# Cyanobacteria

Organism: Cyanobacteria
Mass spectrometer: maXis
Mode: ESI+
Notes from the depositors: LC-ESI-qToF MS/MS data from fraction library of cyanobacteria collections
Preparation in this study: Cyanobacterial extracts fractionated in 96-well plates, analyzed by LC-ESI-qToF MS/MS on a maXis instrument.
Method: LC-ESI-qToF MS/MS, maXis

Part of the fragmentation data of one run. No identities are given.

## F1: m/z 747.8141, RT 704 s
# MZ;RA (%)
135.1172;51
172.1183;79
226.9628;51
339.2910;100
345.2492;52
355.2621;63
376.3257;46
393.2692;49
491.2645;61
494.5605;46
709.3980;59
744.8334;51
745.4211;57
745.5547;72

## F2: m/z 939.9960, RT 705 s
# MZ;RA (%)
226.9515;67
475.3308;34
503.2321;38
522.5934;46
659.3605;99
660.3698;100
683.3688;50
684.3622;49
773.5153;46
777.5414;39
799.5208;37
800.5438;35
936.5515;54
936.6483;36

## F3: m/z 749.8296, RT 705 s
# MZ;RA (%)
97.0267;22
117.0699;21
172.1140;39
316.8104;20
337.2764;21
355.2578;26
448.3122;21
709.3748;26
745.6443;26
746.5120;23
746.5794;30
746.8428;28
747.5068;100
747.8618;27

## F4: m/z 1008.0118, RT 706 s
# MZ;RA (%)
146.1182;7
430.9070;6
443.1156;8
575.2643;6
683.3655;8
800.5445;8
939.6049;100
939.6959;8
939.7145;7
940.6055;77
941.6103;23
942.6112;8
961.5970;10
962.5903;8

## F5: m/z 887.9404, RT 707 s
# MZ;RA (%)
413.3763;39
459.2220;45
515.2361;56
575.2590;55
576.2900;49
717.5795;49
723.4990;57
865.5723;43
883.5744;49
883.7114;79
884.5714;45
884.6577;49
885.5099;54
885.5884;100

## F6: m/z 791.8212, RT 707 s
# MZ;RA (%)
119.0850;6
201.0804;6
285.2413;8
310.2389;7
469.2758;8
495.2959;8
496.2984;9
723.5013;100
724.5079;53
725.5062;13
726.5090;7
745.5093;6
789.5002;9
789.5757;22

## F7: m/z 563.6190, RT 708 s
# MZ;RA (%)
126.1262;30
136.1136;33
158.9626;43
226.9507;100
262.2628;30
311.2572;31
362.9271;49
430.9089;63
527.4188;45
532.8547;33
546.4882;78
561.3740;54
561.4116;37
561.5300;35

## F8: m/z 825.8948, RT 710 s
# MZ;RA (%)
127.0379;11
226.9536;11
259.0783;11
338.2698;13
500.3348;15
521.3059;100
522.3144;24
523.3156;17
545.3071;34
546.3120;12
599.5042;11
757.6413;11
822.6760;13
823.5404;33

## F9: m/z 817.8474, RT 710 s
# MZ;RA (%)
237.2148;3
300.0793;3
311.2579;4
495.2949;20
496.2970;5
497.3085;3
748.2607;3
748.5220;3
749.5171;100
750.5237;43
751.5206;14
752.5262;6
771.4968;5
815.5248;4

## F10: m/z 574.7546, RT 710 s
# MZ;RA (%)
121.0996;47
174.9750;98
256.2610;49
270.2362;55
327.0988;48
509.2355;49
530.5245;54
571.3504;48
571.4333;86
571.4771;64
572.3259;53
572.3782;47
572.4614;100
572.5197;79

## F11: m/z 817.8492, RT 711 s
# MZ;RA (%)
185.0577;3
288.2425;2
495.2922;32
496.2953;7
536.2672;4
749.5163;100
750.5198;37
751.5227;15
752.5244;4
771.4965;5
813.5583;2
815.0466;3
815.5092;5
815.6313;3

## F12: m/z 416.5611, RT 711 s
# MZ;RA (%)
131.0444;72
173.0272;89
195.0671;100
307.2414;76
311.1637;70
333.1724;68
347.1914;74
349.1556;83
350.1751;76
356.2183;96
414.3139;65

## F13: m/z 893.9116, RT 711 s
# MZ;RA (%)
494.5619;10
545.3041;27
561.2872;11
749.5195;10
825.5482;100
826.5502;44
827.5524;23
828.5541;12
829.5588;10
848.5234;10
889.5703;22
889.7305;11
890.5688;12
890.7122;12

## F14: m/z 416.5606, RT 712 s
# MZ;RA (%)
144.9822;92
147.0380;71
149.0199;81
239.2377;87
279.8856;88
281.0052;100
303.2230;83
319.2186;88
328.1686;81
374.1620;73
375.1827;81
414.1565;73
414.2220;73
414.2951;73

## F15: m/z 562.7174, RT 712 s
# MZ;RA (%)
137.1296;56
158.9634;99
262.2505;97
305.1665;80
311.2576;100
337.2715;66
362.9188;82
370.3306;52
400.3114;49
528.4253;64
528.4922;74
546.4911;100
547.4867;72
548.4777;67

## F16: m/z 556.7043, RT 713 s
# MZ;RA (%)
266.2732;31
279.2937;29
293.2952;40
296.3292;39
410.4514;31
415.7820;33
484.5795;33
517.5133;31
552.6238;33
553.3081;31
553.3755;58
554.3626;60
554.4262;30
554.8815;100

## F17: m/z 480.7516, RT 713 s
# MZ;RA (%)
177.1083;37
205.0806;72
209.1216;43
243.2928;35
254.2868;40
256.2866;50
271.3332;46
292.1819;53
383.4178;36
420.4285;51
441.2927;58
442.2948;100
478.2431;37
479.0630;40

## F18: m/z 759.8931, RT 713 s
# MZ;RA (%)
145.0972;39
191.1436;42
261.1805;47
488.3099;50
491.2927;52
506.3121;47
522.5948;63
647.4402;100
648.4529;42
727.5037;85
756.2891;41
756.4464;42
756.5060;52
757.6129;75

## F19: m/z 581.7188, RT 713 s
# MZ;RA (%)
135.1145;55
142.9337;83
148.1040;68
183.2083;56
185.1121;61
254.2773;54
256.2547;55
282.3188;58
422.4620;54
545.4854;88
551.0392;52
566.5493;74
579.5391;100
579.6778;66

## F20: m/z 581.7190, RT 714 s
# MZ;RA (%)
209.9418;77
311.2905;74
327.2022;63
481.8879;67
492.5786;64
516.4853;69
520.5491;56
525.4429;71
548.5740;62
578.3668;54
578.6185;81
579.3348;96
579.4933;94
579.5229;100

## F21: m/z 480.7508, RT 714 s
# MZ;RA (%)
205.0789;100
209.1641;35
227.1425;26
256.2603;30
282.3336;29
285.3138;28
350.3831;30
355.3020;28
364.8320;28
371.1603;26
441.3020;41
455.2455;32
478.3115;26
479.1757;34

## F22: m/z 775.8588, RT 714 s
# MZ;RA (%)
123.1133;15
195.0557;19
226.9511;32
303.0143;14
491.2671;35
497.2400;16
523.3195;23
574.5352;20
630.5048;14
734.5616;14
772.5112;33
772.6102;16
773.5189;100
773.6725;16

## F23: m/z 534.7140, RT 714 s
# MZ;RA (%)
120.0766;17
244.2148;14
256.2647;32
260.2355;47
261.2403;24
278.2748;10
284.3265;12
498.4711;16
499.4702;15
516.4769;100
517.4799;31
518.4812;11
532.3561;19
532.3980;23

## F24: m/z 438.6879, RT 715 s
# MZ;RA (%)
205.1997;43
268.3018;61
270.3134;55
293.2256;42
301.1771;48
303.1453;45
338.8723;51
371.1606;100
372.1652;55
373.1601;56
395.2968;47
397.4257;51

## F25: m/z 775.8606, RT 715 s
# MZ;RA (%)
145.1037;20
226.9483;34
491.2565;32
494.5635;23
497.3052;20
517.2674;22
521.2950;26
539.8784;19
685.3806;15
771.4918;20
772.4882;30
772.5476;17
773.5187;100
775.8719;20

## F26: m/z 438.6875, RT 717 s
# MZ;RA (%)
158.9625;54
186.2336;60
207.1225;70
214.2476;58
243.2884;61
370.1793;64
371.1675;66
373.2177;67
394.3990;43
396.4264;90
397.4219;100
406.2152;69
436.2189;73

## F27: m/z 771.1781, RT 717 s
# MZ;RA (%)
158.9668;82
175.9573;28
226.9493;100
362.9222;38
430.9084;56
467.2658;30
491.2587;39
495.2924;54
498.9023;91
503.3631;30
521.3074;87
767.6151;30
769.5269;42
769.6027;60

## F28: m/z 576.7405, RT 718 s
# MZ;RA (%)
131.0826;27
226.9488;26
235.0110;29
256.2596;46
481.5067;30
487.9160;26
507.8103;27
508.1512;26
509.4438;43
525.6996;27
534.6201;26
573.8376;46
574.4840;100
574.6196;28

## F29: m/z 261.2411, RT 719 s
# MZ;RA (%)
67.9493;67
133.0838;58
185.1248;64
190.9860;57
196.1463;100
223.2174;55
227.0240;73
259.0758;39
259.2838;44

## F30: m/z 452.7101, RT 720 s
# MZ;RA (%)
131.0190;100
140.9630;66
142.1301;74
188.9811;72
190.9805;64
207.1885;91
257.0569;64
267.2698;64
315.0959;66
382.3026;67
385.1768;97
389.3025;71
450.2107;81
450.3712;83

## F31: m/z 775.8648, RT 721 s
# MZ;RA (%)
141.1240;8
226.9534;7
243.0879;13
311.2565;19
312.2609;8
337.2751;10
495.2950;100
496.2986;42
497.3009;10
499.3306;7
521.3088;47
522.3152;15
523.3199;8
773.5184;26

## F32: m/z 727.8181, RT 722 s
# MZ;RA (%)
205.0833;25
263.0836;23
299.2504;26
355.2637;25
446.2681;23
496.2332;27
524.6066;24
603.6509;23
685.4365;93
686.4407;50
724.4986;32
724.5846;38
725.5174;100
725.5854;62

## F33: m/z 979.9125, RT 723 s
# MZ;RA (%)
160.9713;10
226.9496;35
495.2919;21
535.2765;14
775.5343;100
776.5342;53
777.5380;34
797.5120;10
798.5674;11
895.5067;10
933.4908;27
934.4895;18
934.5502;20
977.6511;12

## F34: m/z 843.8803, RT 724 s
# MZ;RA (%)
226.9488;4
291.1925;5
299.0731;4
495.2930;6
521.3079;4
524.3285;5
574.4708;4
585.4366;6
775.5350;100
776.5381;39
777.5441;15
797.5186;6
841.5652;6
841.6919;19

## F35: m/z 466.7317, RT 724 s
# MZ;RA (%)
221.9766;41
226.9515;44
242.2812;99
243.1368;58
265.9626;48
270.3072;48
271.3322;40
353.8030;39
382.1512;41
401.9319;41
424.2792;51
461.6915;39
464.2733;42
464.5142;100

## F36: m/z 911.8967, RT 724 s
# MZ;RA (%)
158.9633;17
226.1824;11
226.9516;21
259.0870;10
273.0919;10
323.1008;10
362.9310;15
479.3313;10
493.2698;12
523.3202;16
775.5343;100
776.5392;66
777.5436;23
909.6392;13

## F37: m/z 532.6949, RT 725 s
# MZ;RA (%)
121.8754;20
158.9608;43
226.9511;100
267.1753;25
361.1236;18
371.1793;19
448.2030;19
462.9145;19
491.3862;21
492.4732;22
529.3533;19
529.8227;20
530.3685;48
530.5281;45

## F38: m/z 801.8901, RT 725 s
# MZ;RA (%)
97.0258;21
122.0996;26
158.9628;29
226.9538;29
362.9238;23
429.3268;18
521.3038;69
522.3141;33
532.4723;18
737.5162;73
737.5942;18
797.5917;18
799.5234;40
799.5698;100

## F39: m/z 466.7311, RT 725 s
# MZ;RA (%)
47.9379;62
226.9523;49
242.2847;53
265.9991;48
313.1349;50
352.8076;58
424.4467;50
430.9032;46
452.8828;45
464.3040;79
464.3755;50
464.4613;49
464.5218;100

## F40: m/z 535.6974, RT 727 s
# MZ;RA (%)
109.1011;15
226.9669;17
265.9629;17
282.2762;14
284.2891;16
400.7755;17
407.1986;18
490.4514;15
495.3817;16
519.5908;23
532.4709;94
532.5430;14
533.2991;17
533.4715;100

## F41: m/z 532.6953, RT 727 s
# MZ;RA (%)
131.0714;63
226.9496;100
253.2332;42
256.7794;48
302.9098;42
336.8169;51
362.9297;58
396.9247;53
399.0405;46
462.4482;48
529.3087;91
529.5480;43
529.8235;53
530.5461;76

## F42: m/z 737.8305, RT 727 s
# MZ;RA (%)
158.9663;84
219.0982;64
226.9510;72
325.1712;58
362.9314;88
447.3358;67
470.2776;87
483.2914;83
495.2924;73
522.5954;79
734.5812;70
735.4822;100
735.5226;92
735.5747;69

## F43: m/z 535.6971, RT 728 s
# MZ;RA (%)
226.9433;49
243.2207;29
256.2603;33
265.9575;29
438.4962;53
453.8049;53
472.8190;40
489.7976;36
517.4891;29
532.4704;100
532.5898;32
533.3215;71
533.4328;49
533.4695;96

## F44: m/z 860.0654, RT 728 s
# MZ;RA (%)
205.0861;25
291.2009;43
377.2639;43
449.2794;55
450.2983;32
551.4999;31
603.4553;32
645.5005;30
755.5661;27
757.5947;100
758.5948;33
788.5336;40
856.6841;31
857.6868;32

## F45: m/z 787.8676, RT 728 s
# MZ;RA (%)
122.1020;48
158.9606;48
165.0974;58
469.2863;49
491.2680;87
517.9011;48
537.3387;65
537.3784;59
588.1220;50
625.4733;63
718.5905;59
785.5522;83
785.6049;75
786.0452;100

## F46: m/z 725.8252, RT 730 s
# MZ;RA (%)
146.0009;5
199.1260;8
347.3486;5
353.3608;5
355.3467;7
455.0918;5
496.3882;5
685.6021;27
686.6035;19
686.8868;5
722.6490;7
722.7461;8
723.6684;6
723.7520;100

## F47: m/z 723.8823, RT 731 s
# MZ;RA (%)
157.0676;7
227.0624;25
232.2282;7
321.2057;7
355.4226;10
405.1447;8
421.0951;10
574.6161;7
685.7673;54
686.7710;19
705.9087;8
720.8633;7
721.8220;23
721.9083;100

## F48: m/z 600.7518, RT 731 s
# MZ;RA (%)
159.0381;97
177.2169;61
227.0639;97
295.0893;100
311.3516;57
346.3979;56
420.4786;64
431.1275;87
536.7770;59
597.6052;56
597.6724;61
598.5876;59
598.6940;66
599.1752;67

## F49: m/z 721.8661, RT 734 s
# MZ;RA (%)
99.0905;17
227.0589;42
448.1170;18
465.5542;20
685.7616;89
686.7845;24
704.0598;18
718.1523;20
718.9337;40
719.1567;100
719.2587;19
719.8236;89
719.8879;63
720.1660;77

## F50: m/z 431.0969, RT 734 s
# MZ;RA (%)
91.0194;6
159.0372;7
161.2094;7
226.1044;6
226.2151;6
227.0595;100
229.0619;8
271.2841;6
363.0971;9
365.3095;6
392.4828;6
428.3978;7
428.5153;6
429.3976;7

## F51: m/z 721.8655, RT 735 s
# MZ;RA (%)
159.0383;32
214.1720;26
227.0579;31
448.1156;24
588.7722;33
657.4434;19
685.7715;31
686.7634;25
718.8920;27
719.1536;100
719.8231;46
719.8792;41
719.9285;28
720.1709;42

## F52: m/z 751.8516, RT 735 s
# MZ;RA (%)
219.1966;26
236.2659;24
323.3617;27
480.3482;25
494.7847;34
523.8483;25
613.7868;34
616.8401;24
687.9221;26
709.7172;49
710.7212;27
748.8694;27
749.7987;24
749.8736;100

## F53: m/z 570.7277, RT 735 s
# MZ;RA (%)
191.1182;43
195.1760;43
243.2926;39
265.7494;36
417.1154;37
432.1157;46
432.4071;38
493.7229;38
511.6794;42
530.7678;42
568.7777;45
568.8431;38
568.8765;100
569.1433;40

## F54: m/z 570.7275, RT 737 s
# MZ;RA (%)
202.0455;97
215.1814;75
243.7962;81
245.2248;77
268.2867;100
325.3266;81
351.2807;81
407.7749;75
433.1461;90
445.3459;88
507.2417;77
530.5304;84
567.9104;84
568.9164;82

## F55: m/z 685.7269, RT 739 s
# MZ;RA (%)
227.0646;41
552.5792;27
666.8305;32
683.7674;97
683.8375;100

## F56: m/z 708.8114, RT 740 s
# MZ;RA (%)
384.3188;8
439.4165;21
440.4202;20
495.5042;100
496.5126;26
551.5928;58
552.6011;18
553.5919;8
607.6852;21
608.6885;11
609.6879;10
663.7733;60
664.7748;52
665.7915;12

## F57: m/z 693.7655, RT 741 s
# MZ;RA (%)
362.2923;22
465.3717;40
466.3812;24
495.3767;30
512.0034;18
571.5933;22
652.6370;24
690.6766;25
690.9488;64
691.6306;100
691.6710;47
691.7615;29
691.9538;50
693.7585;20

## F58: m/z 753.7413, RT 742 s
# MZ;RA (%)
94.0886;17
155.1768;10
499.4638;11
685.5973;100
686.5977;31
687.6060;14
695.5047;15
709.5473;41
710.5464;11
711.5428;29
712.5606;12
749.7213;16
750.7047;16
751.7147;20

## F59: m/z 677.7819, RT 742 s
# MZ;RA (%)
266.0334;9
363.0123;8
439.3073;39
440.3129;9
495.3832;56
496.3881;30
551.4589;42
552.4625;16
607.5339;21
663.6089;100
664.6136;41
674.6945;9
675.6692;11
675.7286;15

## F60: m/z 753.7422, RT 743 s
# MZ;RA (%)
146.1137;11
345.2222;8
496.4112;8
685.4324;100
686.4316;50
687.4305;15
709.3767;44
710.3762;33
711.3778;37
712.3689;20
750.3951;8
750.5271;16
751.4067;16
751.5247;13

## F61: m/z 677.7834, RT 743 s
# MZ;RA (%)
299.1997;7
301.1824;7
347.1474;6
383.1408;12
439.1979;18
495.2630;74
496.2651;15
497.2682;7
551.3240;28
552.3261;14
607.3831;9
663.4483;100
664.4489;42
675.5309;8

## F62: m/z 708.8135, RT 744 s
# MZ;RA (%)
383.1343;4
439.2013;17
440.2025;6
495.2631;62
496.2657;24
497.2706;4
551.3246;32
552.3295;12
607.3854;14
608.3889;6
609.3896;2
663.4502;100
664.4503;36
665.4554;8

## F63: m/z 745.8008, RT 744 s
# MZ;RA (%)
225.0300;13
299.1929;12
300.1987;12
301.2133;11
419.7670;12
495.2762;16
677.4897;51
678.4954;16
679.5091;12
699.4731;19
700.4795;12
709.3762;100
710.3812;27
742.5441;11

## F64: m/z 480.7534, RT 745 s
# MZ;RA (%)
158.9651;94
216.9314;92
226.9475;71
228.2594;74
254.2903;78
256.3029;71
257.2978;100
371.1568;78
439.4641;90
441.3432;100
442.2885;74
477.0607;74
478.3829;86
478.7398;92

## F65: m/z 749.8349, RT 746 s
# MZ;RA (%)
177.0163;4
362.9264;5
496.2854;5
497.2967;5
685.4313;13
686.4324;7
694.3538;6
709.3766;100
710.3795;43
711.3762;57
712.3810;24
746.8376;13
747.4778;5
747.8378;5

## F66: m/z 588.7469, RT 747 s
# MZ;RA (%)
226.9451;100
260.3232;55
283.2854;56
296.3297;53
320.8708;56
385.1947;68
469.8998;57
470.7197;61
481.1860;53
515.7308;55
525.2808;83
551.8235;61
586.4725;69
586.5223;93

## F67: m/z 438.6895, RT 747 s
# MZ;RA (%)
166.9680;96
242.2859;70
251.2031;88
267.1122;80
269.0377;100
301.1792;75
303.1716;66
371.1597;93
377.2208;80

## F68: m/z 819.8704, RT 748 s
# MZ;RA (%)
161.1022;11
226.9494;10
362.9165;11
573.4349;9
685.4348;18
749.5143;13
751.5260;100
751.6216;16
752.5323;69
753.5395;30
816.5010;10
817.5245;11
817.5638;15
817.6877;13

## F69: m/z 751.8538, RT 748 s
# MZ;RA (%)
226.9530;3
362.9363;4
494.5665;4
685.4412;7
686.4293;6
693.3503;8
695.3536;5
709.3796;100
710.3845;61
711.3788;53
712.3856;26
713.3879;4
748.4921;4
749.5139;7

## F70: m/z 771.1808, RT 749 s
# MZ;RA (%)
158.9630;63
226.9505;100
257.1040;10
280.9965;11
294.9362;10
362.9224;21
401.2286;11
430.9170;16
471.0663;11
473.0853;10
498.8988;31
566.8827;15
682.5376;11
769.5339;12

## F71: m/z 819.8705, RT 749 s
# MZ;RA (%)
226.9478;12
390.1577;7
430.9129;6
432.2498;8
505.3864;9
507.1325;6
519.3807;7
685.4348;6
719.3807;6
751.5369;100
752.5356;48
753.5419;21
816.5002;9
817.6344;10

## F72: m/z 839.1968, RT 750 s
# MZ;RA (%)
158.9630;11
226.9486;100
227.9594;20
291.1919;11
362.9238;24
430.9075;24
498.9034;13
566.8950;40
585.4453;11
634.8816;17
634.9894;11
702.8645;26
770.8531;11
837.4780;12

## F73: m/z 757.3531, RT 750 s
# MZ;RA (%)
442.3387;22
498.8968;20
499.3407;29
567.6355;19
575.4991;22
624.8540;48
712.3773;56
713.3798;29
714.2582;19
753.5458;59
754.3448;18
754.5430;31
755.5705;100
755.6789;22

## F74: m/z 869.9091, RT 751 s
# MZ;RA (%)
227.0489;11
363.0852;8
461.5624;7
497.5164;23
498.5190;7
499.1081;8
545.5363;9
546.5386;7
771.9054;13
772.9065;12
801.8912;100
802.8945;45
803.8969;15
823.8831;10

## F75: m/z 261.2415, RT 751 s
# MZ;RA (%)
90.0039;7
179.0606;5
248.1971;5
259.2273;5
261.2430;100
